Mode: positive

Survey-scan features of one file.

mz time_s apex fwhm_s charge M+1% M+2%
673.190 89 4.1e1 2 - - -
450.985 89 3.5e1 3 - - -
175.027 89 1.7e1 4 - - -
116.073 89 8.1e0 6 - - -
111.012 90 6.0e1 3 - - -
323.086 90 2.7e1 4 - - -
293.577 90 1.6e1 3 - - -
102.097 90 1.6e1 7 - - -
157.016 90 6.1e1 4 - - -
147.034 90 3.6e1 3 - - -
643.179 90 1.9e1 4 - - -
289.983 90 1.6e1 5 - - -
643.190 91 2.5e1 6 - - -
332.149 91 1.3e1 4 - - -
133.058 92 8.5e0 5 - - -
346.132 92 1.9e1 5 - - -
186.962 92 1.0e1 3 - - -
381.085 93 3.3e1 4 - - -
130.971 93 2.2e1 5 - - -
256.137 94 3.1e1 7 - - -
114.974 94 1.4e1 8 - - -
360.149 94 1.3e1 3 - - -
147.078 94 9.1e0 7 - - -
202.957 94 8.1e0 4 - - -
139.012 95 1.3e1 6 - - -
104.113 95 1.1e1 3 - - -
170.085 96 3.1e1 3 - - -
127.043 96 9.3e0 4 - - -
229.978 96 9.1e0 6 - - -
117.934 97 1.1e1 5 - - -
128.955 97 2.5e1 4 - - -
155.002 98 1.1e1 3 - - -
148.058 98 1.3e1 7 - - -
129.023 99 1.4e1 4 - - -
128.951 99 2.7e1 8 - - -
102.095 99 1.3e1 2 - - -
322.595 100 2.7e1 4 - - -
121.067 100 1.7e1 6 - - -
166.064 102 3.7e1 7 - - -
124.051 102 2.6e1 6 - - -
107.957 102 8.1e0 6 - - -
130.972 103 2.5e1 6 - - -
147.047 103 1.1e1 4 - - -
130.968 104 2.7e1 6 - - -
182.085 104 2.5e1 5 - - -
143.961 104 1.5e1 8 - - -
114.973 104 8.1e0 5 - - -
102.093 105 2.0e1 4 - - -
158.967 106 4.2e1 15 - - -
275.999 106 1.8e1 3 - - -
190.070 106 1.3e1 4 - - -
117.939 106 2.0e1 11 - - -
313.581 107 1.0e1 3 - - -
135.949 107 9.1e0 9 - - -
118.946 107 8.1e0 3 - - -
130.051 108 4.5e1 3 - - -
644.179 108 1.9e1 4 - - -
145.932 108 1.5e1 5 - - -
514.140 109 5.7e1 2 - - -
278.577 109 1.1e1 4 - - -
409.099 109 9.1e0 4 - - -
128.956 109 2.6e1 15 - - -
696.091 109 1.2e1 4 - - -
290.577 109 9.1e0 4 - - -
114.978 110 8.1e0 5 - - -
114.052 110 9.1e0 4 - - -
229.160 112 4.8e1 6 - - -
147.049 112 5.5e1 3 - - -
524.211 112 2.7e1 3 - - -
308.581 112 2.2e1 3 - - -
148.056 112 1.2e1 3 - - -
666.090 113 6.1e1 4 1 47 -
643.176 113 2.3e1 3 - - -
137.080 113 1.9e1 4 - - -
356.072 113 1.5e1 5 - - -
143.969 113 8.1e0 6 - - -
217.958 113 2.3e1 4 - - -
272.973 113 9.1e0 4 - - -
152.058 114 4.9e1 3 - - -
189.959 114 3.7e1 4 - - -
242.560 114 8.1e0 3 - - -
219.057 114 1.5e1 3 - - -
241.163 115 3.9e1 4 - - -
316.086 115 2.0e1 4 - - -
112.050 115 1.1e1 2 - - -
103.041 115 1.1e1 5 - - -
114.974 115 9.1e0 6 - - -
142.054 115 2.7e1 3 - - -
159.035 115 1.9e1 7 - - -
170.046 116 6.5e1 4 - - -
169.014 116 3.6e1 3 - - -
205.036 116 3.2e1 3 - - -
133.108 118 2.5e1 2 - - -
121.066 119 1.8e1 3 - - -
229.159 120 2.9e1 5 - - -
158.965 120 5.3e1 14 - - -
114.970 120 2.0e1 4 - - -
325.128 120 1.0e1 2 - - -
116.074 121 2.7e1 5 - - -
155.007 122 1.0e1 5 - - -
137.047 124 1.1e1 3 - - -
158.008 126 9.5e0 3 - - -
130.972 126 4.4e1 8 - - -
114.972 126 1.2e1 8 - - -
184.065 127 2.9e1 2 - - -
241.151 127 9.1e0 5 - - -
128.954 128 3.8e1 18 - - -
307.085 129 1.9e1 6 - - -
145.936 129 1.4e1 4 - - -
268.106 130 1.3e1 3 - - -
130.967 131 3.5e1 4 - - -
143.961 131 9.1e0 3 - - -
143.043 131 8.1e0 2 - - -
113.967 131 5.5e1 31 - - -
117.936 131 1.1e1 8 - - -
111.024 132 1.5e1 15 - - -
322.088 134 9.1e0 3 - - -
306.050 135 2.0e1 2 - - -
538.145 138 2.1e1 4 - - -
158.004 138 1.5e1 4 - - -
186.964 139 1.8e1 6 - - -
357.032 139 8.1e0 3 - - -
155.000 140 1.3e1 4 - - -
283.137 141 2.6e1 3 - - -
114.976 142 1.3e1 5 - - -
130.048 142 9.1e0 4 - - -
112.956 144 8.1e0 4 - - -
128.957 146 4.1e1 16 - - -
179.055 146 1.7e1 5 - - -
186.964 146 2.4e1 3 - - -
169.054 147 3.5e1 2 - - -
138.057 147 9.1e0 2 - - -
113.968 149 5.3e1 17 - - -
145.934 149 1.3e1 4 - - -
186.963 150 2.0e1 4 - - -
155.006 150 1.3e1 3 - - -
114.974 150 1.3e1 5 - - -
116.072 150 1.2e1 3 - - -
111.021 151 1.8e1 10 - - -
189.960 151 3.3e1 2 - - -
149.062 153 1.8e1 3 - - -
107.056 153 9.1e0 3 - - -
117.941 154 1.1e1 7 - - -
110.021 154 8.1e0 9 - - -
130.967 154 4.4e1 4 - - -
128.954 154 3.6e1 12 - - -
102.092 154 2.0e1 6 - - -
137.063 155 3.9e1 3 - - -
114.980 156 1.2e1 4 - - -
141.965 156 5.8e1 7 - - -
434.171 156 4.2e1 6 - - -
338.112 157 2.7e1 5 - - -
206.050 157 1.7e1 4 - - -
145.934 157 1.2e1 7 - - -
111.981 158 9.2e0 9 - - -
423.162 159 1.3e1 4 - - -
155.036 159 5.1e1 3 - - -
137.027 159 2.3e1 2 - - -
115.967 159 1.2e1 4 - - -
227.102 160 2.0e1 3 - - -
123.045 160 2.0e1 3 - - -
112.962 160 9.1e0 3 - - -
130.007 161 8.1e0 5 - - -
221.129 162 3.4e1 3 - - -
422.168 162 2.2e1 8 - - -
114.972 162 1.2e1 6 - - -
100.508 162 8.1e0 10 - - -
308.099 163 6.0e1 3 - - -
404.154 163 5.4e1 4 - - -
128.952 163 2.7e1 5 - - -
173.139 163 1.2e1 5 - - -
158.001 164 1.5e1 10 - - -
111.973 165 1.3e1 6 - - -
141.963 165 5.2e1 6 - - -
111.021 166 2.2e1 10 - - -
159.977 166 1.1e1 7 - - -
143.964 166 8.1e0 4 - - -
405.171 167 1.5e1 4 - - -
308.097 167 5.1e1 4 - - -
331.009 167 3.5e1 2 - - -
322.218 167 1.8e1 4 - - -
476.243 168 8.1e0 4 - - -
130.010 169 9.1e0 6 - - -
130.970 169 4.8e1 28 - - -
112.964 170 1.1e1 4 - - -
159.033 171 3.5e1 2 - - -
203.144 171 5.1e1 3 - - -
259.047 171 4.6e1 5 - - -
128.956 173 4.3e1 21 - - -
145.936 174 1.3e1 5 - - -
115.966 174 1.1e1 8 - - -
158.009 175 1.5e1 9 - - -
319.145 176 4.4e1 3 - - -
135.105 176 2.7e1 3 - - -
342.216 176 5.5e1 3 - - -
155.000 177 1.5e1 5 - - -
168.067 177 1.2e1 3 - - -
112.957 177 8.1e0 5 - - -
128.952 178 4.0e1 4 - - -
114.978 178 1.3e1 4 - - -
